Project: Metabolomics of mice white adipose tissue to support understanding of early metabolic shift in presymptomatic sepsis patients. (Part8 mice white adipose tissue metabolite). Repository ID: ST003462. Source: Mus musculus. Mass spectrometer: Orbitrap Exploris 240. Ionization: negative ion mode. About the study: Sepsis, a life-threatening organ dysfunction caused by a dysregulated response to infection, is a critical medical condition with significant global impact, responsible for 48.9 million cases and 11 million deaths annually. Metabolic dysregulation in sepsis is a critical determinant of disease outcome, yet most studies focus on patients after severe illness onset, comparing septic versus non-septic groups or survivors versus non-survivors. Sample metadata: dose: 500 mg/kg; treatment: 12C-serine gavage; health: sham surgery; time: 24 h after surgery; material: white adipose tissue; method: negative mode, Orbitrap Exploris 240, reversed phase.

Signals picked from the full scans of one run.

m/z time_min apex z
407.879 13.54 3.2e4 -
403.850 13.54 2.9e4 -
186.934 13.56 3.5e4 -
100.953 13.56 3.2e4 -
340.203 13.56 2.7e4 -
468.816 13.57 3.5e4 -
178.961 13.57 3.5e4 -
193.840 13.58 4.0e4 -
134.988 13.58 3.1e4 -
582.881 13.59 3.6e4 -
290.890 13.59 3.1e4 -
641.776 13.59 3.0e4 -
488.808 13.59 2.9e4 -
324.846 13.59 2.8e4 -
200.859 13.60 1.1e5 -
390.873 13.60 4.5e4 -
201.867 13.60 4.5e4 -
178.949 13.60 4.4e4 -
342.825 13.60 4.2e4 -
189.889 13.60 3.8e4 -
89.941 13.60 3.8e4 -
165.894 13.60 3.7e4 -
104.929 13.60 3.5e4 -
133.904 13.60 3.4e4 -
860.679 13.60 3.3e4 -
204.974 13.60 3.2e4 -
404.954 13.60 2.9e4 -
241.914 13.61 7.1e4 -
597.790 13.61 3.5e4 -
262.858 13.61 3.2e4 -
86.947 13.61 2.7e4 -
159.887 13.62 4.6e4 -
611.717 13.62 3.7e4 -
550.800 13.62 3.1e4 -
367.877 13.62 3.0e4 -
219.951 13.63 1.1e5 -
372.901 13.63 4.4e4 -
679.705 13.63 3.6e4 -
131.944 13.63 3.5e4 -
251.915 13.63 3.1e4 -
790.695 13.63 2.7e4 -
624.754 13.64 4.6e4 -
355.849 13.64 4.6e4 -
464.164 13.64 3.1e4 -
314.848 13.64 3.0e4 -
343.893 13.64 2.7e4 -
182.902 13.65 4.3e4 -
259.872 13.65 3.8e4 -
324.908 13.65 3.3e4 -
325.907 13.65 3.1e4 -
592.764 13.65 2.8e4 -
318.798 13.67 4.0e4 -
203.074 13.67 3.7e4 -
690.749 13.67 3.3e4 -
463.890 13.67 3.2e4 -
168.836 13.67 3.0e4 -
199.894 13.67 2.9e4 -
294.869 13.68 5.0e4 -
147.942 13.68 3.6e4 -
264.889 13.68 3.5e4 -
482.810 13.68 2.9e4 -
192.890 13.68 2.8e4 -
556.720 13.69 4.2e4 -
130.984 13.69 3.9e4 -
437.814 13.70 3.0e4 -
292.883 13.70 2.7e4 -
793.691 13.71 5.0e4 -
417.849 13.71 3.8e4 -
579.812 13.71 3.6e4 -
414.851 13.71 3.2e4 -
330.827 13.71 2.8e4 -
123.911 13.72 3.5e4 -
141.936 13.72 3.4e4 -
321.889 13.72 3.2e4 -
766.695 13.72 3.1e4 -
495.791 13.72 2.8e4 -
333.864 13.72 2.7e4 -
102.933 13.74 7.3e4 -
157.863 13.74 4.2e4 -
319.890 13.74 3.5e4 -
557.871 13.74 3.0e4 -
463.890 13.74 2.9e4 -
174.926 13.76 5.3e4 -
158.939 13.76 5.1e4 -
248.922 13.76 5.0e4 -
285.853 13.76 4.3e4 -
162.934 13.76 3.8e4 -
306.925 13.76 3.3e4 -
199.851 13.76 3.0e4 -
173.876 13.76 3.0e4 -
222.841 13.76 2.9e4 -
284.878 13.76 2.8e4 -
223.902 13.78 1.2e5 -
312.836 13.78 5.8e4 -
259.872 13.78 5.6e4 -
83.931 13.78 5.2e4 -
142.929 13.78 4.0e4 -
86.947 13.78 3.9e4 -
171.947 13.78 3.7e4 -
187.098 13.79 3.9e4 -
158.893 13.79 3.2e4 -
624.707 13.79 3.1e4 -
189.940 13.79 2.8e4 -
178.904 13.80 3.4e4 -
147.935 13.80 2.8e4 -
219.950 13.81 8.8e4 -
231.871 13.81 4.3e4 -
104.929 13.81 3.5e4 -
330.899 13.81 3.1e4 -
264.889 13.81 2.8e4 -
178.949 13.82 2.8e4 -
168.836 13.83 3.6e4 -
541.824 13.83 3.4e4 -
204.897 13.83 3.3e4 -
314.848 13.83 3.1e4 -
403.849 13.83 3.0e4 -
175.962 13.84 6.3e4 -
394.817 13.84 3.9e4 -
146.884 13.84 3.4e4 -
483.792 13.84 3.4e4 -
679.705 13.84 3.2e4 -
270.971 13.85 4.9e4 -
474.781 13.85 4.4e4 -
166.994 13.85 4.0e4 -
327.906 13.85 3.3e4 -
340.203 13.85 3.2e4 -
344.864 13.86 3.5e4 -
450.843 13.86 3.4e4 -
446.833 13.86 3.1e4 -
538.826 13.86 3.1e4 -
101.981 13.87 3.8e4 -
348.839 13.87 3.6e4 -
598.855 13.87 3.2e4 -
320.833 13.87 2.9e4 -
146.943 13.87 2.8e4 -
214.926 13.87 2.8e4 -
186.934 13.89 3.9e4 -
250.884 13.90 4.4e4 -
624.708 13.90 3.8e4 -
114.949 13.90 3.6e4 -
667.705 13.90 3.2e4 -
367.877 13.90 3.1e4 -
306.908 13.90 3.1e4 -
219.951 13.91 1.0e5 -
102.934 13.91 9.6e4 -
343.893 13.91 3.8e4 -
246.908 13.91 3.4e4 -
324.908 13.91 3.4e4 -
223.901 13.92 1.2e5 -
579.812 13.92 4.0e4 -
236.920 13.92 2.8e4 -
141.868 13.92 2.7e4 -
611.718 13.93 3.2e4 -
179.903 13.93 3.2e4 -
766.695 13.93 3.1e4 -
602.765 13.93 2.9e4 -
244.884 13.94 4.0e4 -
284.878 13.94 3.7e4 -
142.929 13.94 3.7e4 -
260.902 13.94 3.3e4 -
582.881 13.94 3.0e4 -
199.851 13.94 2.9e4 -
455.787 13.94 2.9e4 -
219.951 13.95 1.2e5 -
274.859 13.95 5.4e4 -
451.808 13.95 4.0e4 -
305.870 13.95 3.7e4 -
347.841 13.95 3.3e4 -
117.000 13.95 3.0e4 -
532.809 13.95 2.9e4 -
251.938 13.96 5.1e4 -
124.891 13.96 5.1e4 -
289.895 13.96 4.7e4 -
308.864 13.96 4.4e4 -
417.849 13.96 3.9e4 -
324.846 13.96 3.7e4 -
678.796 13.96 3.5e4 -
180.919 13.96 3.2e4 -
778.711 13.97 4.4e4 -
556.720 13.97 3.9e4 -
133.904 13.97 3.7e4 -
141.936 13.97 3.7e4 -
209.919 13.97 3.2e4 -
594.838 13.97 3.2e4 -
172.830 13.97 3.1e4 -
138.899 13.97 2.9e4 -
432.182 13.97 2.9e4 -
89.941 13.98 4.3e4 -
557.870 13.98 4.0e4 -
355.850 13.98 3.8e4 -
228.897 13.98 3.6e4 -
617.768 13.98 3.6e4 -
176.949 13.99 4.7e4 -
544.819 13.99 3.9e4 -
437.814 14.01 3.7e4 -
178.904 14.01 3.5e4 -
147.935 14.01 3.3e4 -
408.843 14.01 2.8e4 -
102.934 14.02 8.0e4 -
462.878 14.02 5.8e4 -
290.890 14.02 3.6e4 -
147.942 14.02 3.4e4 -
538.826 14.02 3.0e4 -
527.808 14.02 2.9e4 -
134.988 14.02 2.8e4 -
302.874 14.03 3.9e4 -
330.899 14.03 3.6e4 -
168.836 14.03 3.2e4 -
466.796 14.03 3.2e4 -
363.882 14.04 3.5e4 -
266.896 14.04 3.4e4 -
616.768 14.04 3.2e4 -
398.887 14.04 3.2e4 -
337.876 14.04 2.7e4 -
519.778 14.06 4.0e4 -
477.778 14.06 3.7e4 -
271.874 14.06 3.6e4 -
372.900 14.06 3.5e4 -
238.859 14.06 3.1e4 -
474.781 14.07 5.0e4 -
365.884 14.07 4.1e4 -
156.895 14.07 4.0e4 -
157.863 14.07 3.8e4 -
262.858 14.07 3.4e4 -
101.981 14.07 3.4e4 -
756.741 14.07 3.2e4 -
136.872 14.07 3.1e4 -
314.848 14.07 2.8e4 -
117.000 14.07 2.7e4 -
407.879 14.08 3.9e4 -
206.855 14.08 3.7e4 -
687.756 14.08 3.5e4 -
541.824 14.08 3.5e4 -
343.893 14.08 3.1e4 -
617.767 14.08 3.1e4 -
123.911 14.08 3.0e4 -
208.977 14.08 2.8e4 -
257.906 14.08 2.7e4 -
104.929 14.09 4.2e4 -
191.946 14.09 3.2e4 -
102.934 14.10 8.1e4 -
304.915 14.10 5.0e4 -
201.867 14.10 4.3e4 -
202.929 14.10 4.1e4 -
165.894 14.10 4.1e4 -
222.841 14.10 3.9e4 -
251.915 14.10 3.5e4 -
173.876 14.10 3.0e4 -
582.881 14.10 2.9e4 -
367.877 14.12 2.7e4 -
191.932 14.13 5.4e4 -
519.778 14.13 4.0e4 -
690.750 14.13 3.6e4 -
522.777 14.13 3.2e4 -
204.897 14.13 3.2e4 -
235.827 14.13 3.1e4 -
464.802 14.14 4.1e4 -
507.876 14.14 3.5e4 -
404.954 14.14 3.4e4 -
181.977 14.14 3.4e4 -
318.798 14.14 3.3e4 -
766.695 14.14 3.3e4 -
318.891 14.14 3.3e4 -
602.765 14.14 3.0e4 -
672.780 14.15 4.3e4 -
118.993 14.15 4.2e4 -
162.933 14.15 3.9e4 -
244.884 14.15 3.2e4 -
483.792 14.15 3.1e4 -
256.920 14.16 3.7e4 -
220.945 14.16 3.4e4 -
308.864 14.16 3.2e4 -
320.834 14.16 2.9e4 -
192.890 14.16 2.7e4 -
530.792 14.16 2.7e4 -
496.790 14.17 4.8e4 -
362.941 14.17 4.4e4 -
450.842 14.17 3.6e4 -
214.880 14.17 3.3e4 -
517.779 14.17 3.3e4 -
172.831 14.17 2.7e4 -
246.908 14.18 3.8e4 -
187.097 14.18 3.4e4 -
611.718 14.18 3.2e4 -
131.935 14.18 3.2e4 -
112.988 14.19 4.8e4 -
147.939 14.19 4.0e4 -
319.890 14.19 3.2e4 -
446.832 14.19 3.0e4 -
437.814 14.20 3.4e4 -
667.704 14.20 3.1e4 -
290.890 14.20 3.0e4 -
598.854 14.21 5.4e4 -
209.928 14.21 2.8e4 -
223.902 14.22 1.4e5 -
191.946 14.22 3.2e4 -
348.839 14.22 2.7e4 -
538.802 14.22 2.7e4 -
155.897 14.24 4.1e4 -
535.807 14.24 3.4e4 -
284.878 14.24 2.9e4 -
117.000 14.24 2.8e4 -
219.951 14.25 1.2e5 -
417.849 14.25 4.1e4 -
312.836 14.26 6.2e4 -
131.944 14.26 4.4e4 -
199.851 14.26 3.5e4 -
148.939 14.26 3.5e4 -
404.954 14.26 3.2e4 -
225.799 14.26 3.2e4 -
165.894 14.26 3.2e4 -
114.949 14.26 3.0e4 -
120.908 14.26 2.8e4 -
167.924 14.26 2.8e4 -
250.884 14.27 4.1e4 -
507.876 14.27 3.7e4 -
318.872 14.27 3.0e4 -
204.974 14.27 2.9e4 -
462.878 14.28 7.7e4 -
193.840 14.28 3.5e4 -
128.871 14.28 3.3e4 -
216.870 14.29 4.1e4 -
464.802 14.29 4.0e4 -
172.830 14.29 3.5e4 -
235.827 14.30 3.1e4 -
608.734 14.30 3.0e4 -
101.981 14.30 3.0e4 -
304.915 14.31 6.1e4 -
191.932 14.31 4.6e4 -
172.893 14.31 4.1e4 -
744.785 14.31 2.9e4 -
673.743 14.32 4.1e4 -
246.908 14.32 4.0e4 -
266.897 14.32 3.9e4 -
271.874 14.32 3.8e4 -
318.799 14.32 3.6e4 -
134.875 14.32 3.4e4 -
539.825 14.32 3.0e4 -
644.850 14.32 2.9e4 -
193.997 14.32 2.7e4 -
288.936 14.33 3.7e4 -
203.074 14.33 3.7e4 -
538.826 14.33 3.6e4 -
748.724 14.33 3.5e4 -
330.899 14.33 3.5e4 -
192.890 14.33 3.2e4 -
102.934 14.35 8.3e4 -
257.920 14.35 4.9e4 -
594.838 14.35 3.4e4 -
355.850 14.35 3.4e4 -
189.889 14.35 3.1e4 -
171.947 14.36 4.1e4 -
617.768 14.36 3.5e4 -
538.801 14.36 3.2e4 -
206.855 14.36 3.2e4 -
541.824 14.38 4.1e4 -
306.908 14.38 3.6e4 -
556.720 14.38 3.3e4 -
302.874 14.39 4.0e4 -
565.097 14.39 3.5e4 -
712.458 14.40 7.2e4 -
440.156 14.40 6.0e4 -
123.911 14.40 4.1e4 -
468.817 14.40 3.8e4 -
497.156 14.40 3.4e4 -
538.186 14.41 5.3e4 -
178.961 14.41 4.0e4 -
365.884 14.41 3.9e4 -
463.162 14.41 3.4e4 -
575.975 14.41 3.2e4 -
470.198 14.42 8.3e4 -
445.239 14.42 7.5e4 -
473.190 14.42 7.3e4 -
487.170 14.42 6.5e4 -
446.103 14.42 6.1e4 -
575.125 14.42 6.0e4 -
182.902 14.42 5.2e4 -
539.825 14.42 4.1e4 -
500.156 14.42 3.7e4 -
464.803 14.42 3.5e4 -
450.842 14.42 3.5e4 -
308.864 14.42 3.5e4 -
369.877 14.42 3.4e4 -
146.884 14.42 3.4e4 -
398.887 14.42 3.2e4 -
477.141 14.42 3.1e4 -
337.876 14.42 2.8e4 -
383.190 14.43 1.3e5 -
444.106 14.43 6.9e4 -
342.854 14.43 4.7e4 -
550.799 14.43 4.4e4 -
276.896 14.43 3.5e4 -
236.920 14.43 3.5e4 -
460.213 14.44 1.5e5 1
402.163 14.44 1.4e5 1
384.193 14.44 5.7e4 -
136.892 14.44 4.8e4 -
410.198 14.44 4.7e4 -
235.827 14.44 4.6e4 -
131.944 14.44 4.4e4 -
